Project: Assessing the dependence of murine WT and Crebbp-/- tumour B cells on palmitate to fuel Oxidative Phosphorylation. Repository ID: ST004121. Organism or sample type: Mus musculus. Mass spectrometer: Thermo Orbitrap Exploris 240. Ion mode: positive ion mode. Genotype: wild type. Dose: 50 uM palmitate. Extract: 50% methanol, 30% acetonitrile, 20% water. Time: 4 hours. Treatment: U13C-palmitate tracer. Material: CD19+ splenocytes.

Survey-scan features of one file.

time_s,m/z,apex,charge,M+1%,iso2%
415,289.139,5.8e4,-,-,-
415,343.186,4.4e4,-,-,-
415,239.201,4.3e4,-,-,-
416,550.709,8.3e4,-,-,-
416,402.144,5.3e4,-,-,-
417,171.108,4.5e4,-,-,-
417,316.285,4.1e4,-,-,-
418,447.691,4.9e4,-,-,-
418,173.117,4.5e4,-,-,-
418,225.207,4.3e4,-,-,-
418,317.171,4.2e4,-,-,-
419,336.612,6.4e4,-,-,-
419,223.116,5.5e4,-,-,-
419,425.188,5.3e4,-,-,-
419,212.070,4.7e4,-,-,-
419,112.076,4.1e4,-,-,-
420,269.211,7.7e4,-,-,-
420,406.223,5.0e4,-,-,-
420,252.049,4.6e4,-,-,-
421,212.107,1.8e5,-,-,-
421,168.077,8.9e4,-,-,-
421,220.133,8.7e4,-,-,-
421,425.363,5.8e4,-,-,-
421,271.227,4.9e4,-,-,-
421,243.149,4.1e4,-,-,-
421,253.216,4.0e4,-,-,-
422,486.281,1.9e5,-,-,-
422,176.092,1.0e5,-,-,-
422,256.059,8.8e4,-,-,-
422,211.169,6.2e4,-,-,-
422,283.165,5.0e4,-,-,-
422,370.186,4.6e4,-,-,-
422,406.132,4.5e4,-,-,-
422,536.141,4.3e4,-,-,-
423,212.034,8.7e4,-,-,-
423,388.197,6.9e4,-,-,-
423,248.113,6.9e4,-,-,-
423,154.044,4.2e4,-,-,-
424,627.116,8.7e4,-,-,-
424,427.154,5.0e4,-,-,-
424,154.086,4.4e4,-,-,-
424,264.159,4.1e4,-,-,-
424,251.091,4.0e4,-,-,-
425,339.621,3.0e5,2,31,-
426,299.160,8.2e4,-,-,-
426,467.147,7.1e4,-,-,-
426,216.066,6.9e4,-,-,-
426,400.887,4.4e4,-,-,-
427,461.139,1.4e5,1,20,-
427,187.108,1.3e5,-,-,-
427,291.069,1.2e5,-,-,-
427,275.091,7.7e4,-,-,-
427,343.165,4.4e4,-,-,-
428,147.092,4.0e5,-,-,-
428,317.154,6.6e4,-,-,-
428,263.074,6.4e4,-,-,-
428,128.954,5.8e4,-,-,-
428,445.667,8.0e4,-,-,-
428,582.273,5.9e4,-,-,-
428,302.139,5.3e4,-,-,-
429,241.130,2.9e5,1,12,-
429,316.162,1.6e5,-,-,-
429,244.191,9.3e4,-,-,-
429,405.190,7.7e4,-,-,-
429,645.127,7.3e4,-,-,-
429,469.705,5.3e4,-,-,-
429,474.162,4.6e4,-,-,-
429,211.133,4.2e4,-,-,-
429,492.238,4.0e4,-,-,-
430,161.107,1.0e6,-,-,-
430,250.051,6.6e5,1,9,7
430,186.124,4.0e5,-,-,-
430,656.253,2.2e5,1,27,-
430,74.060,2.0e5,-,-,-
430,434.039,1.2e5,-,-,-
430,166.975,8.2e4,-,-,-
430,406.203,7.5e4,-,-,-
430,331.154,7.4e4,-,-,-
430,385.197,6.9e4,-,-,-
430,551.210,6.4e4,-,-,-
430,340.619,5.5e4,-,-,-
430,164.029,5.3e4,-,-,-
430,105.068,4.3e4,-,-,-
431,102.055,2.8e5,-,-,-
431,189.123,6.3e4,-,-,-
431,452.218,4.9e4,-,-,-
431,392.288,4.6e4,-,-,-
431,235.077,4.2e4,-,-,-
431,168.113,4.2e4,-,-,-
432,447.161,1.8e5,-,-,-
432,397.184,6.0e4,-,-,-
432,139.050,4.2e4,-,-,-
433,405.200,2.9e5,-,-,-
433,416.028,9.1e4,-,-,-
433,237.185,4.4e4,-,-,-
433,335.158,4.0e4,-,-,-
434,487.280,1.2e5,-,-,-
434,290.035,6.8e4,-,-,-
434,511.733,6.0e4,-,-,-
434,213.185,4.7e4,-,-,-
434,406.691,4.6e4,-,-,-
434,600.284,4.5e4,-,-,-
434,272.222,4.4e4,-,-,-
434,172.152,4.0e4,-,-,-
435,276.192,3.7e5,-,-,-
435,224.128,1.1e5,-,-,-
435,280.092,5.4e4,-,-,-
435,72.081,4.3e4,-,-,-
435,234.085,4.2e4,-,-,-
436,261.121,9.2e4,-,-,-
436,263.146,4.1e4,-,-,-
437,381.074,1.2e5,-,-,-
437,246.134,8.8e4,-,-,-
437,383.205,7.0e4,-,-,-
437,402.128,6.1e4,-,-,-
437,421.174,4.5e4,-,-,-
438,570.180,3.6e5,1,15,16
438,169.986,2.3e5,-,-,-
438,574.095,2.1e5,-,-,-
438,191.103,1.1e5,-,-,-
438,506.088,1.0e5,-,-,-
438,188.092,8.0e4,-,-,-
438,695.195,7.8e4,-,-,-
439,484.107,5.8e5,1,9,14
439,148.004,4.4e5,-,-,-
439,194.102,1.0e5,-,-,-
439,349.118,1.0e5,-,-,-
439,104.068,6.9e4,-,-,-
440,462.125,2.3e5,-,-,-
440,609.122,1.8e5,-,-,-
440,420.015,1.2e5,-,-,-
440,295.001,9.8e4,-,-,-
440,89.071,4.7e4,-,-,-
440,216.095,4.2e4,-,-,-
441,382.201,3.7e5,-,-,-
441,337.110,1.7e5,-,-,-
441,212.052,1.1e5,-,-,-
441,430.072,6.5e4,-,-,-
441,796.643,5.4e4,-,-,-
441,242.158,4.7e4,-,-,-
441,795.059,4.5e4,-,-,-
441,179.064,4.5e4,-,-,-
441,190.107,4.3e5,1,16,-
441,587.139,4.1e5,-,-,-
441,712.154,3.4e5,1,23,24
441,585.556,1.7e5,-,-,-
441,174.087,8.5e4,-,-,-
441,754.605,4.6e4,-,-,-
441,735.136,4.3e4,-,-,-
442,775.073,2.1e5,-,-,-
442,395.025,1.4e5,-,-,-
442,212.138,1.1e5,-,-,-
442,813.636,8.1e4,-,-,-
442,546.157,5.0e4,-,-,-
442,506.205,4.8e4,-,-,-
442,247.140,4.7e4,-,-,-
442,604.130,4.2e4,-,-,-
443,213.095,6.7e5,-,-,-
443,523.048,6.1e5,-,-,-
443,893.137,1.1e5,1,69,-
443,770.600,1.0e5,-,-,-
443,854.196,8.8e4,-,-,-
443,206.102,8.3e4,-,-,-
443,157.097,7.6e4,-,-,-
443,884.623,7.1e4,1,79,-
443,582.547,6.8e4,-,-,-
443,212.114,6.4e4,-,-,-
443,565.188,6.3e4,-,-,-
443,751.129,5.3e4,-,-,-
443,330.264,4.1e4,-,-,-
443,384.213,4.0e4,-,-,-
444,86.060,6.9e5,-,-,-
444,143.049,5.3e5,-,-,-
444,186.124,4.1e5,-,-,-
444,518.093,3.7e5,1,10,22
444,876.110,3.3e5,1,25,44
444,751.095,3.2e5,1,25,-
444,132.068,2.4e5,-,-,-
444,697.102,2.1e5,-,-,-
444,127.021,1.8e5,-,-,-
444,698.100,1.6e5,-,-,-
444,811.159,1.2e5,-,-,-
444,830.630,1.1e5,1,74,-
444,126.026,1.1e5,-,-,-
444,768.623,1.0e5,2,141,-
444,132.069,8.8e4,-,-,-
444,697.602,7.9e4,1,62,-
444,589.135,7.3e4,-,-,-
444,711.569,6.5e4,-,-,-
444,366.133,6.2e4,-,-,-
444,457.532,5.5e4,-,-,-
444,811.659,5.3e4,-,-,-
444,185.117,5.3e4,-,-,-
444,380.174,4.7e4,-,-,-
444,185.092,4.3e4,-,-,-
445,768.122,2.9e5,1,51,14
445,98.071,1.4e5,-,-,-
445,699.579,1.4e5,2,48,-
445,710.570,1.2e5,2,46,-
445,822.117,1.1e5,-,-,-
445,167.049,1.1e5,-,-,-
445,643.107,9.6e4,-,-,-
445,393.078,9.6e4,-,-,-
445,127.020,9.4e4,-,-,-
445,387.036,9.3e4,-,-,-
445,771.598,9.0e4,-,-,-
445,114.055,8.8e4,-,-,-
445,708.092,8.5e4,1,63,-
445,226.993,6.8e4,-,-,-
445,240.171,6.2e4,-,-,-
445,419.316,6.0e4,-,-,-
445,372.319,5.5e4,-,-,-
445,229.085,5.4e4,-,-,-
445,332.517,5.1e4,-,-,-
445,514.276,4.9e4,-,-,-
446,214.099,7.5e5,-,-,-
446,648.063,3.7e5,1,26,25
446,637.072,1.8e5,2,43,-
446,507.110,1.5e5,-,-,-
446,108.012,1.1e5,-,-,-
446,146.980,9.3e4,-,-,-
446,632.124,9.1e4,-,-,-
446,688.589,8.0e4,-,-,-
446,898.092,7.7e4,-,-,-
446,835.584,7.2e4,-,-,-
446,757.139,7.0e4,-,-,-
446,688.621,6.2e4,-,-,-
446,520.040,5.9e4,-,-,-
446,170.129,5.6e4,-,-,-
446,133.063,4.9e4,-,-,-
446,742.615,4.6e4,-,-,-
446,574.558,4.5e4,-,-,-
446,325.143,4.5e4,-,-,-
446,216.159,4.2e4,-,-,-
447,215.094,3.2e5,-,-,-
447,525.044,1.2e5,-,-,-
447,824.594,9.2e4,1,71,-
447,762.086,8.5e4,-,-,-
447,753.092,7.8e4,-,-,-
447,361.088,5.8e4,-,-,-
448,773.078,8.3e5,1,21,-
448,144.982,1.7e5,-,-,-
448,362.084,1.7e5,-,-,-
448,691.098,1.0e5,-,-,-
448,753.607,9.1e4,-,-,-
448,588.142,7.6e4,-,-,-
448,524.051,6.8e4,-,-,-
448,398.021,6.7e4,-,-,-
448,776.076,5.4e4,-,-,-
449,837.169,1.3e5,-,-,-
449,284.107,6.5e4,-,-,-
449,204.995,6.4e4,-,-,-
449,526.432,5.7e4,-,-,-
449,114.066,5.0e4,-,-,-
449,169.097,4.6e4,-,-,-
449,188.128,4.4e4,-,-,-
450,398.033,7.0e5,1,8,14
450,336.087,1.8e5,-,-,-
450,469.198,1.3e5,-,-,-
450,413.998,1.3e5,-,-,-
450,132.073,1.2e5,-,-,-
450,438.061,8.1e4,-,-,-
450,270.010,7.5e4,-,-,-
450,465.099,6.4e4,-,-,-
450,479.115,6.3e4,-,-,-
450,671.629,6.2e4,-,-,-
450,187.096,5.8e4,-,-,-
450,104.107,5.4e4,-,-,-
450,265.166,5.4e4,-,-,-
450,80.037,5.0e4,-,-,-
450,215.070,4.4e4,-,-,-
450,256.166,4.3e4,-,-,-
450,487.284,4.2e4,-,-,-
451,859.151,2.7e5,1,31,30
451,734.136,2.0e5,-,-,-
451,546.614,9.3e4,-,-,-
451,628.592,8.8e4,1,64,-
451,545.030,8.3e4,-,-,-
451,215.103,7.8e4,-,-,-
451,330.010,7.4e4,-,-,-
451,795.060,6.8e4,-,-,-
451,692.099,5.2e4,-,-,-
451,240.123,4.9e4,-,-,-
451,481.098,4.9e4,-,-,-
451,736.133,4.8e4,-,-,-
451,286.238,4.1e4,-,-,-
452,230.096,5.5e5,1,11,-
452,212.089,4.8e5,-,-,-
452,164.143,4.6e5,-,-,-
452,133.074,2.7e5,-,-,-
452,578.274,1.4e5,-,-,-
452,273.019,1.2e5,-,-,-
452,439.211,8.1e4,-,-,-
452,566.085,7.4e4,-,-,-
452,206.139,6.1e4,-,-,-
452,283.227,6.0e4,-,-,-
452,258.153,5.6e4,-,-,-
453,343.164,3.1e5,-,-,-
453,609.122,1.7e5,-,-,-
453,280.092,1.4e5,-,-,-
453,441.184,1.4e5,-,-,-
453,420.015,1.4e5,-,-,-
453,295.001,9.5e4,-,-,-
453,183.102,6.9e4,-,-,-
453,366.211,6.9e4,-,-,-
453,157.080,5.5e4,-,-,-
453,186.106,5.3e4,-,-,-
453,524.135,4.6e4,-,-,-
453,484.107,6.3e5,1,14,13
453,245.107,7.9e4,-,-,-
453,673.213,7.3e4,-,-,-
453,695.195,6.4e4,-,-,-
453,316.983,5.3e4,-,-,-
453,104.073,5.3e4,-,-,-
453,173.117,5.0e4,-,-,-
453,312.326,4.9e4,-,-,-
454,169.986,3.4e5,-,-,-
454,359.092,2.2e5,-,-,-
454,421.599,7.8e4,-,-,-
454,571.183,7.1e4,-,-,-
454,572.175,6.7e4,-,-,-
454,500.071,6.4e4,-,-,-
454,367.165,5.8e4,-,-,-
454,154.086,4.9e4,-,-,-
454,333.169,4.4e4,-,-,-
454,230.045,4.2e4,-,-,-
455,506.088,1.2e5,-,-,-
455,246.022,6.7e4,-,-,-
455,507.672,6.1e4,-,-,-
455,342.203,5.5e4,-,-,-
455,375.057,4.5e4,-,-,-
455,589.651,4.3e4,-,-,-
456,132.080,1.2e5,-,-,-
456,203.961,4.0e4,-,-,-
457,570.180,3.7e5,-,-,-
457,381.074,1.6e5,-,-,-
457,170.058,8.5e4,-,-,-
457,527.143,7.3e4,-,-,-
457,406.691,6.2e4,-,-,-
457,149.023,5.3e4,-,-,-
457,528.070,5.2e4,-,-,-
457,616.288,5.0e4,-,-,-
457,271.227,4.3e4,-,-,-
458,156.077,6.5e5,-,-,-
458,129.066,2.0e5,-,-,-
458,447.161,1.5e5,-,-,-
458,113.090,9.4e4,-,-,-
458,261.121,9.1e4,-,-,-
458,592.162,8.7e4,-,-,-
459,461.139,1.3e5,-,-,-
459,502.728,1.1e5,-,-,-
459,110.071,5.3e4,-,-,-
459,272.113,4.8e4,-,-,-
460,218.133,6.3e4,-,-,-
460,274.057,6.0e4,-,-,-
460,397.686,4.9e4,-,-,-
460,262.144,4.5e4,-,-,-
460,469.705,4.0e4,-,-,-
461,156.077,5.7e5,-,-,-
461,110.027,3.1e5,-,-,-
461,252.049,6.1e4,-,-,-
461,464.636,5.7e4,-,-,-
461,380.174,4.7e4,-,-,-
461,128.954,4.6e4,-,-,-
461,201.112,4.5e4,-,-,-
462,511.733,9.7e4,-,-,-
462,212.034,9.1e4,-,-,-
462,275.091,8.4e4,-,-,-
462,321.115,4.8e4,-,-,-
463,217.130,4.7e5,-,-,-
463,219.136,1.5e5,-,-,-
463,291.069,1.1e5,-,-,-
463,256.059,7.5e4,-,-,-
463,166.975,5.7e4,-,-,-
463,340.123,5.5e4,-,-,-
463,229.143,4.4e4,-,-,-
464,106.086,3.6e5,-,-,-
464,405.200,3.1e5,-,-,-
464,332.186,1.2e5,-,-,-
464,198.124,1.2e5,-,-,-
464,128.082,1.2e5,-,-,-
464,261.160,6.1e4,-,-,-
464,329.280,5.6e4,-,-,-
464,212.114,5.5e4,-,-,-
464,370.186,5.5e4,-,-,-
464,214.180,4.4e4,-,-,-
464,237.185,4.1e4,-,-,-
465,550.709,4.3e4,-,-,-
466,290.035,8.0e4,-,-,-
466,149.060,4.9e4,-,-,-
466,427.154,4.8e4,-,-,-
466,323.175,4.4e4,-,-,-
467,666.133,7.5e4,-,-,-
467,109.076,6.3e4,-,-,-
467,396.111,5.8e4,-,-,-
467,213.185,4.8e4,-,-,-
467,445.667,4.6e4,-,-,-
467,225.016,4.4e4,-,-,-
467,468.390,4.1e4,-,-,-
468,132.077,5.9e5,-,-,-
